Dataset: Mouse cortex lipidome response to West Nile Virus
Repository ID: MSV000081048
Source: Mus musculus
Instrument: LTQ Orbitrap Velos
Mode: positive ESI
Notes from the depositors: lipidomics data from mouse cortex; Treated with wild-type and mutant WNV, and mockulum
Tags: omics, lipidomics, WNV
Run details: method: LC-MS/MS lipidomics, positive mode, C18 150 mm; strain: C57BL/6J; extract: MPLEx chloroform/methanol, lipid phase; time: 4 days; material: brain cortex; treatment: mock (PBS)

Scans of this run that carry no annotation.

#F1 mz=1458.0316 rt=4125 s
pk 852.6683 100
pk 579.5733 72
pk 1440.1367 67
pk 879.8721 62
pk 853.5363 52
pk 879.0048 48
pk 880.7085 48
pk 881.5828 46
pk 1398.5173 40
pk 1119.0321 26
pk 578.4906 25
pk 604.7011 23
pk 580.5210 22
pk 1440.9683 22

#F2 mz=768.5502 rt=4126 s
pk 750.8738 100
pk 627.6228 88
pk 588.7299 59
pk 646.5260 19
pk 734.0516 17
pk 740.7943 15
pk 751.9270 13
pk 708.4631 13
pk 405.4100 12
pk 670.7211 12
pk 606.5010 10
pk 591.5144 10
pk 346.2762 9
pk 412.2892 9

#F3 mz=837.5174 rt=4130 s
pk 464.5000 100
pk 446.5011 49
pk 821.5057 28
pk 463.5235 27
pk 340.0516 12
pk 445.5192 12
pk 653.6406 8
pk 791.5701 8
pk 761.5968 4
pk 820.2245 4
pk 341.0457 4
pk 652.7938 2

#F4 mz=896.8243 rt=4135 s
pk 809.5416 100
pk 878.2360 93
pk 837.7225 69
pk 879.4055 60
pk 689.7799 54
pk 811.6357 50
pk 880.0283 41
pk 713.6254 33
pk 711.6500 28
pk 502.2503 26
pk 598.7886 24
pk 833.7991 22
pk 208.0340 21
pk 838.7452 20

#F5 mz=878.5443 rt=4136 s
pk 604.5967 100
pk 597.6658 19
pk 739.8448 18
pk 599.5548 15
pk 860.7594 15
pk 479.5065 15
pk 596.5547 14
pk 859.7340 14
pk 639.6548 13
pk 672.6079 12
pk 626.4590 11
pk 785.6708 10
pk 701.6919 10
pk 835.6687 10

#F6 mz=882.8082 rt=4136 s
pk 795.4857 100
pk 184.0731 66
pk 741.4374 56
pk 207.9993 50
pk 278.9384 39
pk 591.1487 35
pk 282.3207 34
pk 650.5565 33
pk 438.6731 33
pk 140.9907 32
pk 521.5342 32
pk 163.1478 31
pk 606.8167 31
pk 125.0192 30

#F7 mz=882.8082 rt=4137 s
pk 864.7274 100
pk 795.6033 100
pk 791.6545 33
pk 797.8387 31
pk 823.7236 28
pk 604.6177 26
pk 854.0021 24
pk 794.8486 19
pk 848.2385 18
pk 810.7886 18
pk 753.0813 18
pk 764.9788 18
pk 822.6836 17
pk 306.0031 17

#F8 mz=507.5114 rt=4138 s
pk 453.4713 100
pk 507.5170 52
pk 433.4724 15
pk 435.4868 10
pk 191.1363 3
pk 353.3767 3
pk 241.0333 3
pk 321.3648 2
pk 489.8705 2
pk 345.3849 2
pk 137.1403 2
pk 279.3081 2

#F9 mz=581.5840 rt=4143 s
pk 525.2437 100
pk 563.6382 84
pk 509.5599 65
pk 329.0045 18
pk 526.2424 18
pk 510.5083 14
pk 469.0572 12
pk 564.6169 10
pk 309.2258 9
pk 417.4741 9
pk 437.4527 9
pk 328.0573 8
pk 497.4136 8
pk 371.2843 7

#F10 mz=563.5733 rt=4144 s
pk 509.5229 100
pk 489.5067 22
pk 471.4900 4
pk 491.5318 3
pk 473.5471 2

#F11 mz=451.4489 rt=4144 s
pk 397.3955 100
pk 377.4416 13
pk 379.3519 10
pk 361.4153 5
pk 205.1594 3
pk 191.1060 2
pk 265.2332 2
pk 398.2923 2
pk 153.1399 2

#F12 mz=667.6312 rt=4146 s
pk 649.6746 100
pk 650.6093 90
pk 524.4038 46
pk 611.3725 41
pk 659.2999 39
pk 583.5498 36
pk 623.4116 33
pk 607.3854 31
pk 450.4492 22
pk 595.7579 22
pk 383.3240 21
pk 484.3956 19
pk 327.3054 18
pk 486.5007 17

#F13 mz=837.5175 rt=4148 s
pk 463.4456 100
pk 652.6956 60
pk 445.4736 41
pk 820.5503 19
pk 819.6578 10
pk 340.0509 9
pk 778.5334 4
pk 739.8263 3
pk 592.6864 3
pk 631.5042 3
pk 539.5056 3
pk 277.2427 2
pk 695.8256 2
pk 253.1462 2

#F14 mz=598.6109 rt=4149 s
pk 581.0671 100
pk 410.6797 55
pk 258.0820 54
pk 581.8178 38
pk 312.2847 31
pk 143.0944 15

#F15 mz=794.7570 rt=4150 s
pk 264.2679 100
pk 184.0723 19
pk 252.2670 12
pk 282.2780 11
pk 163.9074 8
pk 499.7897 8
pk 107.8630 8
pk 178.1562 8
pk 462.2157 8
pk 662.4190 7
pk 117.0344 7
pk 224.1737 7
pk 181.2158 6

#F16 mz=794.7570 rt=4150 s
pk 614.6794 100
pk 264.3241 52
pk 632.8018 31
pk 616.9048 27
pk 602.7561 17
pk 613.9234 14
pk 776.9078 12
pk 653.7340 8
pk 696.5262 7
pk 444.3739 5
pk 615.6967 5
pk 640.4714 5
pk 712.7213 4
pk 230.2617 4

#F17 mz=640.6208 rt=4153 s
pk 622.7175 100
pk 623.5675 7
pk 412.1783 6
pk 307.1841 6
pk 582.2020 4
pk 612.1597 3
pk 398.2702 3
pk 606.5329 3
pk 400.3486 2

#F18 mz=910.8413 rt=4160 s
pk 893.0625 100
pk 650.4798 43
pk 656.5856 41
pk 851.6971 40
pk 893.9849 35
pk 655.5348 34
pk 283.0460 32
pk 507.5202 32
pk 852.9316 31
pk 892.0710 31
pk 850.8025 29
pk 854.0372 25
pk 783.1344 23
pk 818.5718 22

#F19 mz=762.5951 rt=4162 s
pk 183.9531 100
pk 185.0609 9
pk 577.4933 5
pk 745.6504 4
pk 743.9597 4
pk 744.7307 4
pk 621.5909 3
pk 719.5007 3
pk 378.3389 2

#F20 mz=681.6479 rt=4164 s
pk 625.4644 100
pk 664.7767 90
pk 665.6456 45
pk 663.8525 33
pk 609.6986 24
pk 561.5002 20
pk 429.3784 19
pk 351.2666 18
pk 648.4343 17
pk 361.3442 17
pk 638.7054 17
pk 593.4384 16
pk 652.2815 15
pk 243.2078 13

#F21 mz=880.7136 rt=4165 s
pk 793.5209 100
pk 863.0115 62
pk 275.3140 35
pk 864.7255 32
pk 800.6249 26
pk 839.1189 24
pk 437.2717 24
pk 598.4478 23
pk 861.5570 20
pk 768.7285 18
pk 658.4318 18
pk 552.1545 16
pk 795.5452 15
pk 685.6217 15

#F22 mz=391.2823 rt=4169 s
pk 148.9602 100
pk 279.1211 84
pk 391.2856 43
pk 373.2694 21
pk 167.1419 20
pk 261.0960 16
pk 374.2223 11
pk 349.2817 4
pk 255.2805 4
pk 273.3431 4
pk 339.3788 3
pk 237.0262 3
pk 345.2161 3
pk 137.0098 3

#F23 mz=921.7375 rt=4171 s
pk 903.0581 100
pk 904.0294 89
pk 913.3307 48
pk 576.6830 45
pk 507.3537 39
pk 495.1812 38
pk 805.9701 37
pk 361.2872 35
pk 668.3132 33
pk 823.6726 32
pk 834.6345 31
pk 727.4579 31
pk 610.9474 30
pk 860.8020 30

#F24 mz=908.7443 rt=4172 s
pk 889.9167 100
pk 890.9136 84
pk 850.9696 48
pk 576.4266 47
pk 881.0461 37
pk 863.7218 35
pk 545.6971 34
pk 303.1603 31
pk 311.3137 30
pk 899.6929 29
pk 290.2861 29
pk 656.3531 25
pk 283.2493 23
pk 848.3549 23

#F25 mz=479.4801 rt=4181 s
pk 425.4287 100
pk 405.4210 21
pk 426.4475 5
pk 387.4412 5
pk 407.4768 5
pk 389.4360 4

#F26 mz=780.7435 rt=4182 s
pk 600.7307 100
pk 762.8250 93
pk 264.2432 61
pk 618.6310 54
pk 635.8214 26
pk 420.4290 26
pk 516.5032 16
pk 766.2054 14
pk 630.6504 12
pk 183.1541 10
pk 556.5151 9
pk 695.8407 7
pk 752.1808 6

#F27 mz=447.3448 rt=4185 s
pk 289.1175 100
pk 141.0602 57
pk 307.2385 15
pk 429.3317 10
pk 85.0998 7
pk 430.4037 5
pk 389.2532 4
pk 287.8380 4
pk 364.1595 3
pk 149.0692 3
pk 370.1609 2
pk 359.8541 2

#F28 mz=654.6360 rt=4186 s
pk 572.5408 100
pk 638.6663 82
pk 638.0046 79
pk 599.1887 46
pk 353.2309 37
pk 598.4703 30
pk 442.3785 25
pk 452.5413 24
pk 366.3579 22
pk 239.0081 21
pk 560.6572 21
pk 311.2710 18
pk 363.2310 18
pk 450.4461 17

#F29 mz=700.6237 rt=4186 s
pk 562.5943 100
pk 537.4877 95
pk 423.1989 85
pk 448.2022 82
pk 93.9724 82
pk 130.0333 81
pk 408.7276 78
pk 323.7524 68

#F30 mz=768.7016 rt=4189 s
pk 627.8159 100
pk 751.6802 89
pk 750.7555 80
pk 523.3862 73
pk 565.8383 62
pk 576.8967 56
pk 495.3959 55
pk 485.4021 55
pk 607.0668 55
pk 587.8419 48
pk 700.8967 48
pk 590.7349 46
pk 762.0195 43
pk 749.9896 40

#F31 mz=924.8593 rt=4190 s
pk 621.5516 100
pk 669.5718 45
pk 622.6212 26
pk 670.5347 12
pk 597.5640 10
pk 645.6061 8
pk 908.1423 4
pk 599.6099 3
pk 646.5656 2
pk 598.6666 2
pk 647.6410 2

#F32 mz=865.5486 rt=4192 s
pk 491.5222 100
pk 848.3984 12
pk 340.0518 7
pk 377.3620 3

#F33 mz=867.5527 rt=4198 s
pk 493.5959 100
pk 491.5941 71
pk 475.6534 51
pk 850.5555 32
pk 782.7264 30
pk 474.5527 24
pk 340.0006 10
pk 849.9033 9
pk 342.1213 9
pk 848.9314 7
pk 808.6031 7
pk 341.0363 4
pk 785.7927 3
pk 851.1735 3

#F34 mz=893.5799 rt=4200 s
pk 875.9456 100
pk 471.5122 56
pk 874.9816 55
pk 846.9734 46
pk 408.3697 44
pk 613.1654 43
pk 854.7952 40
pk 480.5094 34
pk 810.2257 33
pk 836.9020 33
pk 769.8899 33
pk 837.8245 29
pk 359.3495 28
pk 821.8435 26

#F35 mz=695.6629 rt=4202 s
pk 677.7635 100
pk 678.6226 98
pk 679.5521 44
pk 571.8821 42
pk 653.6220 36
pk 598.5276 33
pk 635.6663 33
pk 638.5125 26
pk 639.4822 24
pk 458.4405 22
pk 647.4509 22
pk 431.4178 18
pk 650.7472 18
pk 496.0480 17

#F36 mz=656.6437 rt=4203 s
pk 639.7766 100
pk 453.5032 58
pk 639.0582 56
pk 583.5013 49
pk 485.2895 43
pk 621.3860 39
pk 597.4378 38
pk 371.2744 35
pk 243.2809 30
pk 574.6780 29
pk 441.4719 29
pk 640.5125 29
pk 452.5295 27
pk 241.2326 25

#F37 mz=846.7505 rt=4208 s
pk 846.7594 100
pk 594.4625 10
pk 595.3336 4
pk 828.8783 3
pk 592.4052 3
pk 802.8722 3
pk 649.7423 3
pk 679.4515 3
pk 789.0173 2
pk 665.0255 2
pk 652.4372 2
pk 522.2072 2
pk 538.2678 2
pk 814.1482 2

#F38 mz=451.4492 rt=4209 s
pk 397.3873 100
pk 379.4259 14
pk 377.3689 9
pk 359.3903 7
pk 433.3387 6
pk 361.3731 5
pk 398.4875 4
pk 313.2140 4
pk 181.1334 3
pk 111.1166 3
pk 149.1564 3
pk 395.7890 2
pk 237.2921 2
pk 123.1037 2

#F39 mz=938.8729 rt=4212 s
pk 507.5126 100
pk 479.4864 72
pk 227.1992 70
pk 185.1538 51
pk 97.1013 47
pk 451.4498 44
pk 213.1863 41
pk 283.2628 37
pk 920.9457 37
pk 143.1074 37
pk 171.1370 33
pk 241.2179 31
pk 310.2849 30
pk 106.8563 30

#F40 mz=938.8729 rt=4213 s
pk 921.0270 100
pk 920.4041 60
pk 878.7292 53
pk 669.6334 32
pk 631.6150 29
pk 853.9553 27
pk 921.9895 25
pk 806.1085 23
pk 763.9081 22
pk 611.5199 18
pk 879.7635 18
pk 655.5584 18
pk 507.5514 17
pk 683.7219 16

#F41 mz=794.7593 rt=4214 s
pk 614.6532 100
pk 264.2694 47
pk 632.7565 20
pk 776.6653 17
pk 616.7736 17
pk 602.6439 10
pk 759.1597 6
pk 632.0800 5
pk 427.4284 4
pk 410.4810 4
pk 534.5237 4
pk 753.1038 3
pk 389.4585 3
pk 350.2102 3

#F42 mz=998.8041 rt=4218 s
pk 653.6713 100
pk 981.9479 45
pk 980.8677 26
pk 651.7061 23
pk 979.9604 21
pk 652.6068 12
pk 677.6669 8
pk 623.6152 7
pk 939.3109 7
pk 875.6584 6
pk 649.5886 5
pk 367.4034 4
pk 940.0752 4
pk 311.2579 4

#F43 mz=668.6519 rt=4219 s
pk 652.5453 100
pk 586.4940 35
pk 650.7328 17
pk 651.4900 14
pk 379.1561 10
pk 315.3448 8
pk 393.2927 8
pk 154.0740 7
pk 235.0900 6
pk 632.5575 6
pk 329.2704 6
pk 454.4534 6
pk 571.7251 5
pk 310.0127 4

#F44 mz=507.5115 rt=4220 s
pk 453.5186 100
pk 435.4725 10
pk 415.4379 7
pk 417.4201 7
pk 139.0708 3
pk 111.1033 2
pk 125.1236 2
pk 279.3508 2

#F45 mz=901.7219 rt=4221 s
pk 645.5588 100
pk 573.5690 52
pk 351.2368 15
pk 646.5200 10
pk 883.7698 9
pk 551.5610 7
pk 623.6407 6
pk 574.5322 5
pk 884.9399 4

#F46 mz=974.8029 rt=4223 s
pk 628.5916 100
pk 957.8048 62
pk 629.5642 59
pk 652.5787 53
pk 956.7734 47
pk 653.5632 42
pk 627.5940 41
pk 651.5050 23
pk 341.2896 22
pk 342.2987 16
pk 672.5342 14
pk 673.5895 11
pk 671.4968 6
pk 269.2615 5

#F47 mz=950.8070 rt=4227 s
pk 934.0507 100
pk 604.7556 83
pk 933.0580 59
pk 545.6960 45
pk 907.1118 35
pk 932.0385 29
pk 372.3431 28
pk 934.6798 27
pk 843.1206 24
pk 889.9281 24
pk 648.2813 21
pk 494.4811 19
pk 650.5981 18
pk 894.6261 18

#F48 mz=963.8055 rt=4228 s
pk 655.5839 100
pk 946.9858 55
pk 927.8060 51
pk 945.9346 44
pk 311.3195 36
pk 347.2222 29
pk 685.6978 27
pk 291.2939 26
pk 657.5231 26
pk 683.3930 22
pk 945.2245 22
pk 827.9230 17
pk 658.6376 16
pk 849.6234 14

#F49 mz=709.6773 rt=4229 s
pk 552.3305 100
pk 496.2673 71
pk 608.3918 64
pk 551.3286 33
pk 495.2655 28
pk 664.4619 12
pk 607.3841 7
pk 295.1360 4
pk 709.6748 4
pk 237.1500 4
pk 511.4399 4
pk 176.0193 4
pk 563.0237 4
pk 334.7572 4

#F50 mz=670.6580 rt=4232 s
pk 453.5436 100
pk 481.5028 96
pk 652.8396 80
pk 256.3131 74
pk 653.6568 70
pk 424.4166 41
pk 573.5939 39
pk 255.3025 37
pk 228.2041 34
pk 654.5812 31
pk 385.2933 29
pk 257.2564 27
pk 466.4473 27
pk 242.1632 21

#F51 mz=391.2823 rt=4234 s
pk 279.0961 100
pk 148.9617 76
pk 113.0888 24
pk 261.0325 24
pk 167.0043 15
pk 373.2551 7
pk 71.0987 6

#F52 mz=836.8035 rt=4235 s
pk 184.0729 100
pk 565.5173 9
pk 106.8552 9
pk 185.0759 9
pk 563.4960 9
pk 327.9916 7
pk 124.8329 7
pk 199.9697 7
pk 488.8977 7
pk 202.0948 7
pk 299.3665 7
pk 110.9049 6
pk 213.8143 6
pk 662.8270 6

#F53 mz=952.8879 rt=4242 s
pk 649.5390 100
pk 669.5130 48
pk 935.9215 10
pk 934.6398 7
pk 892.4587 5
pk 671.6148 4
pk 629.6147 3
pk 627.5652 3
pk 630.7114 3
pk 697.8123 3
pk 645.8416 3
pk 311.3158 2
pk 650.7273 2

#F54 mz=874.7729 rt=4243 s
pk 857.8290 100
pk 553.5713 94
pk 552.5263 82
pk 575.5371 43
pk 551.5624 36
pk 601.6495 32
pk 603.6407 27
pk 600.5450 25
pk 602.7057 5
pk 599.6553 5
pk 577.6615 5
pk 576.4557 5
pk 287.2108 4
pk 839.8384 4

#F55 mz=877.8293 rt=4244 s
pk 621.5253 100
pk 573.5129 53
pk 622.5356 29
pk 574.5750 11
pk 551.5256 9
pk 327.2495 8
pk 599.5573 4
pk 594.5439 2

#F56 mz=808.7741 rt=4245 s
pk 628.6671 100
pk 646.8193 32
pk 790.8286 16
pk 616.7535 10
pk 749.6436 9
pk 630.9272 9
pk 598.5694 8
pk 264.3105 8
pk 647.9583 7
pk 793.0793 7
pk 355.3263 6
pk 594.9508 6
pk 394.6614 5
pk 790.0649 5

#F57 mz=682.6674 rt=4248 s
pk 600.7335 100
pk 666.7711 65
pk 665.6890 45
pk 664.9684 40
pk 353.4327 39
pk 568.5634 37
pk 631.8600 36
pk 673.6264 27
pk 674.4265 22
pk 624.0396 20
pk 453.3999 19
pk 325.2552 16
pk 465.5501 13
pk 566.7004 13

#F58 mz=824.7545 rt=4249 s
pk 550.5439 100
pk 552.5311 76
pk 807.2341 59
pk 551.6116 57
pk 525.7222 30
pk 578.5848 29
pk 807.9944 26
pk 553.7727 26
pk 524.5272 22
pk 768.5985 17
pk 313.3846 12
pk 523.5156 11
pk 408.2773 10
pk 575.5917 10

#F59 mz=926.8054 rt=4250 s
pk 909.8871 100
pk 604.6869 65
pk 605.5837 56
pk 626.6744 24
pk 627.5594 23
pk 909.0164 22
pk 603.5738 20
pk 625.7808 8
pk 287.2843 8
pk 579.5875 7
pk 578.6359 6
pk 653.5900 5
pk 907.8970 5
pk 891.9556 4

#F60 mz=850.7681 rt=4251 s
pk 577.5687 100
pk 551.5133 84
pk 553.6570 52
pk 550.6284 48
pk 578.7357 43
pk 579.6063 34
pk 576.3281 25
pk 549.5480 20
pk 833.7595 20
pk 552.6125 19
pk 817.5065 19
pk 815.0552 12
pk 423.7771 11
pk 832.6555 11

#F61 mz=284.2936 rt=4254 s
pk 266.2139 100
pk 248.1973 49
pk 267.2220 38
pk 249.1976 15
pk 247.2796 6
pk 150.1798 4
pk 199.2483 4
pk 185.1502 3
pk 142.1385 3
pk 151.1653 3
pk 128.0924 3
pk 178.2264 2
pk 138.0808 2
pk 164.2050 2

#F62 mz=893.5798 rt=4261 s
pk 519.5945 100
pk 501.5360 62
pk 340.0455 13
pk 876.7552 8
pk 518.8882 8
pk 876.1460 6
pk 875.5360 4
pk 419.7669 3
pk 637.5206 2
pk 520.6494 2
pk 857.9144 2
pk 293.3668 2

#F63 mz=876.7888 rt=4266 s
pk 859.9075 100
pk 577.5750 83
pk 576.5726 67
pk 603.6713 59
pk 579.6255 46
pk 578.6159 45
pk 602.6318 40
pk 575.5824 17
pk 605.6799 16
pk 601.6686 13
pk 841.8367 11
pk 604.5532 10
pk 313.2721 6
pk 858.6312 5

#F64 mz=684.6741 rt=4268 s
pk 429.1059 100
pk 424.4354 28
pk 425.3926 22
pk 453.4289 21
pk 430.0922 19
pk 355.2152 18
pk 341.1687 16
pk 298.2508 13
pk 666.8694 10
pk 423.4614 9
pk 438.4610 9
pk 299.2368 7
pk 269.2565 6
pk 284.3088 6

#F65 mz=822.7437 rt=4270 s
pk 551.5233 100
pk 549.4872 97
pk 523.5756 29
pk 577.5305 22
pk 805.8064 15
pk 552.1974 7
pk 521.5576 5
pk 537.5082 3
pk 579.5591 3
pk 563.6675 2
pk 313.3579 2
pk 535.7192 2

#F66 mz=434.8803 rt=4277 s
pk 322.8402 100
pk 320.8589 36
pk 324.8637 36
pk 210.8775 10
pk 208.9052 4
pk 417.4012 3
pk 212.9467 3
pk 416.3505 2

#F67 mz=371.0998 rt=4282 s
pk 355.0403 100
pk 259.1242 33
pk 241.1036 11
pk 146.9992 9
pk 128.9583 8
pk 258.2024 4
pk 244.2061 4
pk 288.2716 4
pk 260.1610 4
pk 234.2368 3
pk 353.3285 3
pk 274.2007 3
pk 161.1594 2
pk 230.2470 2

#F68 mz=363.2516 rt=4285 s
pk 246.9727 100
pk 148.9300 23
pk 345.2489 17
pk 265.1656 13
pk 346.3051 5
pk 289.3283 2

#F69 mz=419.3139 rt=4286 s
pk 275.0430 100
pk 127.0915 63
pk 293.1671 55
pk 401.4084 18
pk 149.0260 15
pk 71.0728 8
pk 402.3645 7
pk 141.0961 4
pk 261.1687 3
pk 361.0713 2

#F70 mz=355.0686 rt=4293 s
pk 266.9823 100
pk 299.1558 21
pk 337.2669 20
pk 267.9878 18
pk 245.2711 10
pk 255.0430 9
pk 338.3211 9
pk 284.8577 8
pk 199.1664 7
pk 309.3313 7
pk 239.2031 7
pk 319.2918 6
pk 283.2516 6
pk 339.0642 5

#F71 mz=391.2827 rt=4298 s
pk 279.1379 100
pk 148.9512 90
pk 113.0510 31
pk 261.0443 23
pk 166.9715 17
pk 278.2034 2

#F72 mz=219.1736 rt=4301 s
pk 201.1816 100
pk 163.1212 26
pk 145.0800 19
pk 177.1117 10
pk 191.1853 9
pk 133.1425 8
pk 159.1074 6
pk 175.0600 5
pk 147.0508 5
pk 107.1060 5
pk 137.1428 5
pk 135.1519 4
pk 131.1126 3
pk 149.1039 3

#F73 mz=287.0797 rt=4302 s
pk 177.0446 100
pk 269.3236 26
pk 187.1444 7
pk 203.2430 7
pk 225.0188 6
pk 217.2038 4
pk 259.1940 4
pk 189.1425 4
pk 241.3003 4
pk 175.0946 3
pk 135.1512 2

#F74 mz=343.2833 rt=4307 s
pk 231.0733 100
pk 243.1379 28
pk 325.2327 20
pk 119.0421 16
pk 221.0931 6
pk 315.3351 5
pk 213.1503 4
pk 245.2493 4
pk 269.1780 4
pk 259.1922 3
pk 273.2248 3
pk 185.1696 3
pk 326.1666 3
pk 283.3327 3

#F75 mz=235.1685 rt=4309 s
pk 217.1428 100
pk 175.1472 17
pk 199.1810 15
pk 179.1516 11
pk 191.1501 10
pk 165.1806 7
pk 149.1465 5
pk 207.1170 5
pk 177.1446 4
pk 95.0044 3
pk 218.1310 3
pk 133.1050 3
pk 171.1019 2
pk 167.1848 2

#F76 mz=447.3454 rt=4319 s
pk 289.1218 100
pk 141.1342 77
pk 431.0615 69
pk 307.2009 38
pk 99.0958 14
pk 288.2818 10
pk 149.0097 5
pk 343.0492 3

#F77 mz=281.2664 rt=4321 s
pk 264.2964 100
pk 246.2431 35
pk 263.1911 19
pk 247.2656 5
pk 138.1736 3
pk 185.1424 3
pk 176.1871 3
pk 166.1444 3
pk 169.1934 3
pk 239.1360 2
pk 225.1811 2
pk 197.1042 2

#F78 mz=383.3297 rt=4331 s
pk 365.3764 100
pk 271.2530 26
pk 177.1897 19
pk 241.2707 19
pk 327.2049 15
pk 199.1966 11
pk 191.1287 11
pk 323.3078 10
pk 111.1283 9
pk 355.1462 9
pk 311.2975 8
pk 219.2677 8
pk 366.1914 8
pk 275.2210 8
